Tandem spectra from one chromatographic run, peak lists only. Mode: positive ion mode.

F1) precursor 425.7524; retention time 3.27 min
m/z	Height (%)
188.102	100
89.058	72
133.085	64
166.088	60
417.237	60
144.076	59
417.740	57
232.128	41
87.042	37
177.110	35
210.112	31
397.218	28
155.096	28
199.104	21
255.147	20
271.098	20
219.120	18
239.126	18
418.741	18
252.167	17
298.172	17
339.210	17

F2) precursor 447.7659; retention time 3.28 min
m/z	Height (%)
89.059	100
133.084	86
439.260	64
188.106	55
254.137	50
166.080	50
210.120	49
277.093	47
232.127	46
199.123	36
419.822	33
177.106	31
350.787	30
331.179	30
437.278	29
379.005	27
384.231	27
428.762	26
233.071	25
255.146	25
200.122	24
265.166	24

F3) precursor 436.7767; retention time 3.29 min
m/z	Height (%)
435.222	100
89.058	86
177.106	22
133.085	17
166.093	16
309.182	15
265.162	15
90.060	14
144.075	14
428.263	14
134.090	13
188.100	13
221.137	11
243.152	10
155.095	10
102.064	9
131.057	9
210.115	9
428.883	9
178.115	8
244.146	8
304.255	8

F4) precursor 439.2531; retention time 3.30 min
m/z	Height (%)
89.058	100
133.084	54
177.113	35
210.117	31
221.137	18
166.089	15
144.076	14
155.100	14
232.129	13
265.165	11
134.089	9
436.785	8
87.041	8
437.268	7
277.104	7
102.070	6
99.983	6
309.196	6
147.062	5
178.117	5
214.216	5
166.069	5

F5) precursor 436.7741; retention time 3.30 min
m/z	Height (%)
133.084	100
89.058	89
177.108	68
199.126	26
243.149	23
102.067	22
210.115	21
435.212	20
221.134	20
295.700	19
283.167	19
428.269	18
87.047	17
124.080	17
276.152	13
353.217	13
155.098	13
237.137	12
265.159	11
135.097	11
429.274	11
188.101	10

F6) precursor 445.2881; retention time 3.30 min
m/z	Height (%)
89.059	100
133.087	77
177.113	28
166.090	26
233.074	26
188.102	23
254.143	19
443.238	19
443.741	16
86.098	16
271.144	14
134.092	13
439.750	13
180.974	12
439.247	11
397.221	11
442.711	11
144.075	11
189.041	10
295.037	10
207.050	10
210.110	10

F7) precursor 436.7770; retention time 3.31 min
m/z	Height (%)
89.058	100
133.085	85
177.111	79
221.135	31
155.099	21
428.773	20
80.053	19
144.077	17
146.094	15
199.125	14
428.279	13
350.673	11
391.870	11
372.837	10
350.111	10
375.225	10
436.772	10
166.094	10
239.110	10
416.168	9
434.238	9
102.067	9

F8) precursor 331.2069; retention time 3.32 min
m/z	Height (%)
331.207	100
329.192	19
81.033	4
221.042	4
205.081	3
311.144	3
265.154	3
203.083	3
161.097	3
329.141	3
157.109	3
210.116	3
227.119	3
239.101	3
258.132	2
261.082	2
289.099	2
171.090	2
283.104	2
172.118	2
308.001	2

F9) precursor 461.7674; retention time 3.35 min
m/z	Height (%)
133.084	100
89.058	77
188.101	54
144.075	44
221.144	34
166.089	31
177.109	22
155.098	18
199.125	16
90.062	13
134.085	13
80.051	12
195.118	12
117.089	11
437.235	11
261.128	10
298.935	10
124.082	10
165.117	10
367.367	10
459.274	10
131.067	8

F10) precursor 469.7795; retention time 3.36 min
m/z	Height (%)
89.058	100
188.100	99
133.086	98
461.268	74
232.128	65
461.770	62
177.109	38
166.089	29
254.143	29
458.803	27
221.134	25
134.083	24
309.196	24
144.072	22
447.248	16
94.984	15
189.041	15
200.125	15
201.118	14
459.295	14
251.125	14
320.188	13

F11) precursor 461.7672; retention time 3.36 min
m/z	Height (%)
133.083	100
89.059	75
177.113	68
166.092	34
144.077	31
210.116	20
178.119	18
168.114	16
310.190	15
459.290	15
199.121	14
254.141	14
87.042	13
188.096	12
428.395	12
331.689	12
161.131	11
114.040	11
146.092	11
232.121	11
244.872	11
135.094	10

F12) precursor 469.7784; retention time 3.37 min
m/z	Height (%)
461.264	100
133.083	88
89.059	86
102.068	71
144.075	52
188.100	40
221.135	38
461.771	34
232.128	34
177.110	32
210.114	31
199.129	29
166.090	28
284.766	25
155.101	24
340.710	22
119.083	19
459.308	19
136.002	16
153.079	16
195.081	16
217.102	16

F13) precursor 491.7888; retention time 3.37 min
m/z	Height (%)
133.087	100
166.086	94
89.057	79
177.109	55
210.114	41
199.128	39
480.795	35
87.054	31
221.146	30
265.165	28
188.094	26
339.694	26
483.013	22
483.271	22
489.825	22
483.772	21
213.077	20
244.159	20
274.155	20
342.055	20
485.291	20
118.992	20

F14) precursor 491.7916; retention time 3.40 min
m/z	Height (%)
133.084	100
89.059	56
483.276	54
177.111	50
232.131	34
491.785	29
483.780	27
210.116	25
144.073	22
472.283	22
484.260	22
221.136	19
480.800	17
166.089	17
208.128	13
188.100	12
276.153	12
309.194	12
219.117	11
461.266	10
295.691	9
298.169	9

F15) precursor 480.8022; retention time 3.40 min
m/z	Height (%)
89.058	100
133.084	70
144.076	29
188.103	26
177.103	22
479.249	20
265.164	19
134.093	17
243.152	17
166.092	17
221.136	16
102.075	14
232.131	13
298.169	13
124.079	13
317.705	12
195.095	12
429.276	12
267.183	11
422.049	10
433.013	10
132.074	10

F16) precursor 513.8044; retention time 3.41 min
m/z	Height (%)
133.085	100
89.058	57
506.301	46
232.133	41
188.101	40
505.796	40
144.075	36
505.292	33
177.107	23
309.187	22
453.193	22
435.225	22
79.023	18
507.263	18
511.323	17
166.086	17
495.306	17
221.140	16
257.197	16
494.301	16
210.117	16
276.150	16

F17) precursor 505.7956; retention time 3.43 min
m/z	Height (%)
89.058	100
133.084	56
177.111	43
166.090	37
188.103	33
134.089	19
243.152	16
117.091	15
199.090	14
144.080	12
234.149	11
267.183	9
182.068	9
221.130	9
80.055	9
130.083	9
146.091	9
175.100	9
352.160	9
155.095	8
494.306	7
178.116	7

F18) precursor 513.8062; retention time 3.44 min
m/z	Height (%)
89.060	100
133.083	59
505.296	49
210.115	42
177.112	40
505.792	31
254.143	31
166.087	26
295.689	24
232.127	21
494.801	21
503.318	19
276.161	18
188.104	15
506.277	14
495.298	12
502.813	12
251.079	11
413.430	10
243.120	10
483.277	10
461.252	9

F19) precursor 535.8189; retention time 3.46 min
m/z	Height (%)
133.084	100
535.812	94
89.059	85
524.842	57
210.114	52
177.109	47
232.126	40
527.308	39
533.844	35
221.130	25
527.794	25
176.821	24
526.266	20
221.154	20
285.125	20
321.959	19
131.010	19
534.149	18
340.720	18
395.221	17
144.074	16
302.049	15

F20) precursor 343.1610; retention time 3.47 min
m/z	Height (%)
343.164	100
341.261	12
227.057	11
249.012	10
135.119	9
281.034	9
118.013	8
177.059	8
261.122	7
156.143	6
341.232	6
172.998	6
235.033	6
167.030	5
177.107	5
146.035	5
212.848	5
337.382	5
267.074	4
316.141	4

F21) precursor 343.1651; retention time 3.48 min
m/z	Height (%)
343.164	100
111.051	12
109.063	10
341.264	10
251.145	9
326.998	9
290.360	9
303.214	8
304.970	8
265.987	7
195.086	7
267.134	7
315.162	7
326.014	7
145.063	6
97.063	6
188.069	6
285.278	5
320.111	5
220.799	5
175.110	5
335.030	5

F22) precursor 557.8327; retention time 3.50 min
m/z	Height (%)
557.830	100
133.083	78
210.112	64
232.129	64
166.090	54
549.822	52
549.310	50
276.154	48
144.076	48
177.111	46
298.166	43
89.058	41
254.134	31
550.335	29
188.103	27
178.115	26
221.138	25
157.081	24
555.361	24
481.307	24
555.859	23
122.063	21

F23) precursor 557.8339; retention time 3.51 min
m/z	Height (%)
549.314	100
546.839	66
557.829	61
177.110	58
188.102	46
221.138	44
133.082	43
89.058	35
232.136	28
550.318	27
555.352	22
547.338	20
555.853	20
254.145	18
538.846	17
555.315	17
166.084	15
276.156	14
549.831	12
144.080	11
282.867	10
306.056	10

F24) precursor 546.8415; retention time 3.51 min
m/z	Height (%)
89.059	100
133.082	52
221.139	49
166.088	33
102.066	29
353.213	14
545.310	14
103.075	14
381.166	13
80.054	13
545.276	13
146.093	12
155.098	12
177.117	12
470.296	12
81.067	12
140.074	11
233.076	11
491.699	11
538.328	11
545.226	11
90.060	11

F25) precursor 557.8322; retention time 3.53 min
m/z	Height (%)
133.084	100
177.112	73
89.058	61
549.322	35
210.120	24
87.044	20
549.824	19
80.054	18
124.080	18
166.086	18
155.094	18
103.043	16
243.146	16
232.131	15
265.166	15
475.125	14
557.835	14
199.129	14
538.326	13
151.072	13
146.092	12
546.840	12

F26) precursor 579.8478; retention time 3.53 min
m/z	Height (%)
89.059	100
579.844	90
571.334	54
133.088	43
569.361	43
577.863	31
577.375	28
571.828	27
221.135	27
144.077	20
578.288	19
569.125	17
232.125	16
258.065	16
276.149	16
218.105	16
270.008	15
546.830	15
193.091	15
287.179	15
355.098	14
576.822	14

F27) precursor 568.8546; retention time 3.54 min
m/z	Height (%)
133.084	100
188.102	47
210.117	39
89.060	35
166.085	30
177.112	28
199.126	22
265.165	21
567.310	18
233.131	14
178.111	13
276.149	12
566.302	12
309.201	11
374.675	11
389.145	11
232.128	11
545.160	11
557.300	11
154.999	10
326.219	10
335.152	10

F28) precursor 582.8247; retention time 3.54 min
m/z	Height (%)
582.820	100
133.085	51
571.337	36
579.850	35
89.058	35
571.831	31
580.846	26
166.088	22
549.318	17
580.323	15
117.093	14
177.115	14
298.166	13
144.077	11
581.308	11
386.722	11
579.302	11
221.138	10
253.127	10
571.784	10
539.760	10
507.215	9

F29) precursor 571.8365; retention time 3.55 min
m/z	Height (%)
133.084	100
177.111	82
89.058	42
166.090	41
232.131	35
155.099	34
221.132	34
265.166	22
243.153	22
134.090	20
298.170	20
569.354	19
188.104	17
566.587	17
146.090	15
354.055	15
266.071	14
276.166	13
210.112	12
377.714	12
515.116	12
159.103	11

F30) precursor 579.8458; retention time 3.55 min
m/z	Height (%)
579.846	100
89.060	53
177.111	49
133.083	42
569.352	36
568.858	32
571.338	27
221.141	22
254.142	22
571.846	18
87.042	13
232.127	13
210.113	11
572.330	10
233.078	9
560.838	9
484.287	9
217.111	8
111.073	8
125.085	8
243.150	8
571.583	8

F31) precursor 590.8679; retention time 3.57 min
m/z	Height (%)
89.058	100
133.086	67
177.106	32
232.128	21
133.034	16
589.334	16
254.142	14
90.063	13
117.090	13
388.059	12
542.425	12
134.086	11
175.093	11
243.147	11
80.054	10
190.115	10
159.096	10
221.142	10
188.103	9
107.068	9
161.120	9
338.209	8

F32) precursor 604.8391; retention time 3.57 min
m/z	Height (%)
604.833	100
601.856	98
593.349	53
602.371	49
177.111	34
133.080	23
144.079	22
602.868	21
232.127	20
593.847	19
89.059	18
188.102	16
593.238	16
139.014	12
601.766	12
594.348	11
166.089	10
379.750	10
585.051	10
371.061	9
499.740	9
321.158	8

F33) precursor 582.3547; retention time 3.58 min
m/z	Height (%)
89.058	100
133.083	83
177.113	80
221.137	38
199.127	31
579.320	14
265.158	14
113.058	14
155.098	11
541.568	9
221.099	9
227.002	9
579.854	9
178.122	7
309.190	7
434.512	7
483.283	7
307.186	7
232.131	7
415.988	7
100.955	7
117.094	7

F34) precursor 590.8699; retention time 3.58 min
m/z	Height (%)
133.084	100
89.057	71
177.111	55
309.189	25
589.308	23
87.044	19
221.144	15
144.075	13
131.071	12
160.089	12
389.266	12
405.761	12
584.090	12
155.100	12
199.124	11
265.167	11
274.078	11
312.159	11
467.228	11
361.218	11
102.064	10
569.350	10

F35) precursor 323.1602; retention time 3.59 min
m/z	Height (%)
323.158	100
321.197	11
200.015	9
123.077	8
182.835	8
217.099	7
163.034	7
151.074	6
258.152	6
197.045	5
279.042	5
287.795	5

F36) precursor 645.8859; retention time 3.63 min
m/z	Height (%)
89.058	100
645.880	64
644.009	53
133.084	37
177.108	29
643.405	27
144.076	20
634.884	20
445.046	17
638.377	17
635.896	17
401.199	16
291.191	15
626.877	14
637.866	14
298.169	13
602.509	13
254.136	12
230.156	12
252.162	12
642.374	12
637.358	11

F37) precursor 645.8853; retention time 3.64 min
m/z	Height (%)
133.085	100
644.013	100
645.883	95
635.395	84
643.411	62
89.058	55
634.892	55
637.365	54
643.911	48
221.139	41
177.115	27
638.365	25
132.877	23
254.132	19
90.064	18
223.155	17
637.876	17
80.053	16
640.340	16
188.880	15
377.110	15
425.924	15

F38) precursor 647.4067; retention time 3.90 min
m/z	Height (%)
215.128	100
216.127	46
303.178	29
115.074	26
133.088	25
647.397	25
644.015	24
611.363	17
629.365	17
109.049	16
250.917	16
178.115	14
259.150	14
644.373	14
622.043	13
641.326	12
144.079	12
611.300	12
185.119	11
199.094	11
531.289	11
197.111	11

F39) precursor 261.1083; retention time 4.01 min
m/z	Height (%)
113.962	100
197.939	94
157.116	91
223.048	88
137.062	74
176.005	71
119.083	59
196.018	50
231.025	47

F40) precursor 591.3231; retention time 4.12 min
m/z	Height (%)
591.319	100
299.138	46
466.231	42
133.080	18
199.130	16
134.097	12
382.267	12
467.222	11
548.169	10
155.099	10
169.096	10
234.056	10
310.196	10
181.084	9
589.323	9
588.339	9
221.136	9
131.062	8
257.816	8
468.943	8
243.147	8
491.092	8

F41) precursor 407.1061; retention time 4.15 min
m/z	Height (%)
124.038	100
106.026	71
407.107	12
107.034	10
229.058	5
207.110	5
369.255	5
291.068	4
184.091	4
309.116	4
405.252	4
125.043	3
240.130	3
78.029	3
119.082	3
317.184	3
330.199	3
269.131	3
321.107	3
365.022	3
299.205	2
404.240	2

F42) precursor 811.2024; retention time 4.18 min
m/z	Height (%)
811.205	100
106.028	22
261.016	11
736.605	11
688.214	11
460.125	11
124.040	10
751.619	10
766.583	10
678.433	10
473.087	9
539.185	9
228.130	9
395.049	9
801.434	8
590.159	8
553.117	7
796.693	7
267.075	7
287.046	7
300.869	7
319.155	7

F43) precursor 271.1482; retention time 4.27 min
m/z	Height (%)
271.150	100
133.102	12
155.061	9
202.253	8
246.065	8
201.084	7
158.926	6
134.943	5

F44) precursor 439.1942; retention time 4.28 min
m/z	Height (%)
437.176	100
379.173	82
139.110	78
305.186	76
271.149	75
335.161	67
362.844	67
199.128	64
157.096	62
171.116	53
221.099	51
259.173	51
319.149	51
383.313	51
133.101	49
172.111	47
422.217	45
201.074	44
210.865	44
231.136	42
299.067	42
302.206	40

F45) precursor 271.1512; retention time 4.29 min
m/z	Height (%)
238.076	100
195.038	85
125.987	76
200.210	73
151.110	70
235.200	70
152.111	67
235.116	67
127.111	64

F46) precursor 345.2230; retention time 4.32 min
m/z	Height (%)
345.221	100
123.080	13
321.890	8
227.117	7
186.974	6
255.216	6
133.085	6
89.060	5
119.083	5
303.897	5
309.207	5
317.292	5
109.099	5
145.100	5
247.151	5
343.221	5
322.906	5
107.083	4
271.147	4
113.053	4
317.147	4
120.016	4

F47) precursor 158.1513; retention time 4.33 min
m/z	Height (%)
158.153	100
102.096	10
102.072	9
135.043	9

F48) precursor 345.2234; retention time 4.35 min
m/z	Height (%)
345.223	100
343.175	7
153.018	7
236.090	6
191.102	6
211.129	5
283.111	5
258.113	5
343.031	5
310.158	4

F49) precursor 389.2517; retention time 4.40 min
m/z	Height (%)
389.250	100
149.024	22
371.227	13
249.138	12
293.008	12
301.839	10
333.869	10
175.077	10
387.229	10
279.103	9
238.051	8
131.053	8
135.117	8
307.275	7
322.814	7
194.128	7
193.115	6
193.192	6
330.920	6
363.198	6
255.085	6
373.159	5

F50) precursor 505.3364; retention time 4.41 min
m/z	Height (%)
505.331	100
443.111	6
115.078	5
253.105	5
146.092	4
235.925	4
307.270	4
393.258	4
171.112	4
502.241	4
232.126	4
249.129	4
307.057	4
133.087	4
213.150	4
452.293	4
366.202	3
503.248	3
119.090	3
329.833	3
371.206	3
237.121	3

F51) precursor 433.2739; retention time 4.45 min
m/z	Height (%)
433.280	100
135.115	12
416.284	11
431.248	11
237.150	11
339.276	10
153.083	10
140.067	9
217.181	9
109.054	9
291.116	9
79.053	8
389.053	8
161.104	8
196.985	8
281.159	8
238.989	7
385.114	7
390.306	7
429.812	7
169.078	6
364.964	6

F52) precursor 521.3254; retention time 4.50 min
m/z	Height (%)
521.330	100
349.665	11
131.086	10
300.864	10
103.038	9
145.097	9
244.140	8
519.302	8
208.130	8
443.254	8
485.136	8
221.072	7
503.169	7
319.225	7
203.028	7
283.169	6
425.272	6
123.076	6
318.161	6
474.808	6
518.330	6
352.224	6

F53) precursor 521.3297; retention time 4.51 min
m/z	Height (%)
521.335	100
89.062	13
219.148	8
414.330	8
135.088	8
443.204	7
203.143	7
386.230	6
117.069	6
129.069	6
145.095	6
185.137	6
513.230	6
135.118	6
161.122	6
274.861	6
295.155	6
253.105	6
275.092	5
442.214	5
93.069	5
479.144	5

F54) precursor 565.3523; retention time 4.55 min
m/z	Height (%)
565.356	100
89.057	14
530.178	9
523.966	8
546.229	8
163.086	7
563.560	7
349.684	7
466.942	7
203.150	7
514.342	7
512.324	6
231.054	6
297.262	6
562.410	6
99.983	6
133.087	6
133.049	5
467.192	5
147.112	5
179.072	5
260.985	5

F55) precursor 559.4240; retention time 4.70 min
m/z	Height (%)
541.391	100
175.131	70
559.430	36
131.044	29
119.087	28
557.325	26
233.172	23
125.099	20
243.158	19
419.872	19
493.248	19
454.926	19
545.972	19
285.202	18
483.367	18
188.106	17
258.149	17
177.137	16
251.179	16
265.099	16
163.076	15
213.127	15

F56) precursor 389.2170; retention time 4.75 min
m/z	Height (%)
369.242	100
387.253	82
323.234	38
370.241	37
351.231	25
147.114	17
327.264	17
352.239	13
133.101	11
97.066	10
125.097	9
339.104	9
217.143	9
295.201	9
199.108	8
123.120	8
212.121	8
223.111	8
227.135	8
268.174	8
371.183	8
373.279	8

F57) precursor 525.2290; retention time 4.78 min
m/z	Height (%)
525.236	100
493.312	14
145.098	12
522.368	11
183.090	10
523.291	10
345.163	9
381.120	8
285.143	8
365.163	8
81.066	8
216.138	8
205.127	7
225.125	7
231.177	7
465.210	7
202.097	7
510.383	7
313.158	6
373.270	6
161.019	6
240.009	6

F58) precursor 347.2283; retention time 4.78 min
m/z	Height (%)
347.230	100
161.071	21
229.197	19
345.208	18
175.082	18
185.082	14
255.937	14
255.228	13
211.113	11
160.084	11
184.071	11
221.089	11
227.182	10
109.065	9
269.207	9
313.196	9
107.081	9
287.111	9
344.068	9
120.082	8
331.199	8
265.306	8

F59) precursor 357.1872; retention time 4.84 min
m/z	Height (%)
357.184	100
355.246	18
135.114	11
255.945	9
117.068	8
163.091	7
187.145	6
83.048	6
185.025	6
337.215	6
355.164	5
141.107	4
341.095	4

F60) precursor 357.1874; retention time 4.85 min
m/z	Height (%)
357.184	100
277.194	11
265.208	9
342.112	9
272.120	8
103.039	7
260.932	7
145.106	7
295.200	7
355.260	6
255.208	6
309.022	6
331.948	6
100.074	5
277.061	5
199.140	5
179.093	5
314.178	5
238.168	4
251.071	4
339.237	4
201.203	4

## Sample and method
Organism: Homo sapiens
MS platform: maXis
Preparation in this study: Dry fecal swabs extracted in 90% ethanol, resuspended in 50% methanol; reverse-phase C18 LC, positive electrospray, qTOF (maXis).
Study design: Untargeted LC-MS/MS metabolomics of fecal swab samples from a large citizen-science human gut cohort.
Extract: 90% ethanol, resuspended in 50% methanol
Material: feces
Clinical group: healthy
Data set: AmericanGut3K dataset
